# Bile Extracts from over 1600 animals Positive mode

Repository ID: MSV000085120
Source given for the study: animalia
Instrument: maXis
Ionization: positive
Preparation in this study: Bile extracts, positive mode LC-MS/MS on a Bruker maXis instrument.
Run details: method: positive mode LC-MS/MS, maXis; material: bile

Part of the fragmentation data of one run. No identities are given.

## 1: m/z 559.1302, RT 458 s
559.127   100
557.490   13
557.421   10
557.360   5
556.481   20
556.336   6
374.104   7
361.024   6
358.070   15
357.065   32
356.069   9
355.070   6
305.022   6
303.058   8
302.057   6
301.255   8
301.059   27
300.242   13
300.062   15
299.059   17
287.006   19
286.010   9
285.011   13
279.277   7
268.998   7
256.228   10
238.220   4
228.043   6
227.041   21
226.979   4
226.041   18
225.049   37
224.061   13
223.064   15
202.125   6
167.055   6

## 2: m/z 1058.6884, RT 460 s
574.534   8
573.525   37
572.523   100
556.520   6
555.516   26
554.513   70
537.497   4
536.500   9
300.287   6
282.278   19
272.256   5
264.265   4

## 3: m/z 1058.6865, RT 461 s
574.533   9
573.525   32
572.523   100
555.510   29
554.513   69
554.409   5
537.505   5
536.502   11
300.290   8
282.278   20
272.259   5
264.269   5

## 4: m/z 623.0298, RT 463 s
623.027   98
558.018   37
540.996   17
540.003   100
478.997   7
477.988   44
476.000   23
457.957   5
455.986   18
416.968   6
415.962   17
413.976   11
393.972   28
373.963   5
365.313   8
351.962   11
333.948   6
331.954   17
311.946   5
310.307   6
309.945   5
297.297   18
296.295   69
291.943   6
289.945   9
287.950   7
269.941   6
264.271   13
252.263   5
248.982   5
245.941   5
204.978   7
204.084   5
138.057   6
125.994   6
115.090   7

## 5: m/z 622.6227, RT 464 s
622.622   93
605.596   5
558.019   19
541.015   12
540.006   57
518.496   4
477.987   27
475.986   12
457.986   4
455.990   15
415.974   8
413.978   11
393.967   14
384.390   5
353.957   4
351.957   9
331.948   5
310.309   12
297.299   22
296.293   100
289.942   5
282.276   5
268.265   5
264.266   28
252.265   4
204.089   5
186.074   7
144.067   5
138.056   8

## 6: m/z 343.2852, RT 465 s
341.267   6
327.076   24
285.296   5
264.272   22
264.242   15
249.235   6
225.161   6
209.221   5
208.209   13
208.169   6
189.159   6
184.073   100
147.086   6
125.002   12
109.039   9
107.055   6

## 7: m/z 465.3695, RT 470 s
465.368   54
449.487   4
447.379   4
445.365   4
427.364   5
425.312   4
423.333   4
355.333   25
354.334   100
330.238   5
314.262   6
313.254   14
313.229   7
309.338   4
309.315   5
308.331   46
308.285   6
292.307   5
266.289   4
219.142   5
184.072   7
181.046   4
175.104   5
166.992   4
163.102   5
149.100   5
149.014   5
137.059   6
136.074   5
130.074   4
122.087   4
121.106   6

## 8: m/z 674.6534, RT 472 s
674.653   100
672.631   10
410.409   3
393.383   3
336.324   8
324.322   9
323.312   19
322.309   78
320.291   7
184.073   17

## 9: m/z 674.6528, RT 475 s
674.655   100
672.641   13
657.621   3
538.525   2
393.390   2
336.326   4
334.300   3
325.324   5
324.325   28
323.312   13
322.308   50
321.290   6
320.291   27
184.073   22

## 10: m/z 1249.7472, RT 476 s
1249.750   100
880.621   2
835.664   2
747.554   2
741.565   2
725.564   4
682.543   3
628.468   2
566.473   2
562.524   2
557.540   3
542.498   2
520.523   2
520.483   2
367.132   2
366.142   4
366.087   2
297.188   2
263.258   2
226.956   2
204.090   10
184.076   3
184.060   2

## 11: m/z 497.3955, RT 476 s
497.397   100
495.379   12
495.313   6
495.268   9
467.367   6
467.294   5
454.338   5
439.314   10
402.332   9
399.248   5
392.260   5
345.276   8
335.362   8
310.239   7
264.272   7
223.130   6
188.032   17
169.075   5
168.072   5
147.115   6
146.106   5
116.076   8

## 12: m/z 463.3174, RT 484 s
463.316   100
461.366   8
461.339   7
460.339   4
444.331   4
442.309   4
430.303   4
429.302   4
413.321   5
413.271   7
396.388   5
395.314   5
371.321   8
369.352   4
368.343   19
368.254   6
366.344   4
354.344   21
352.327   7
331.371   4
311.232   4
308.329   17
306.311   6
304.299   5
299.062   7
267.172   4
207.169   4
197.086   4
185.103   4
184.128   4
184.077   5
180.060   6
133.101   4
121.061   4
114.877   4
97.104   4
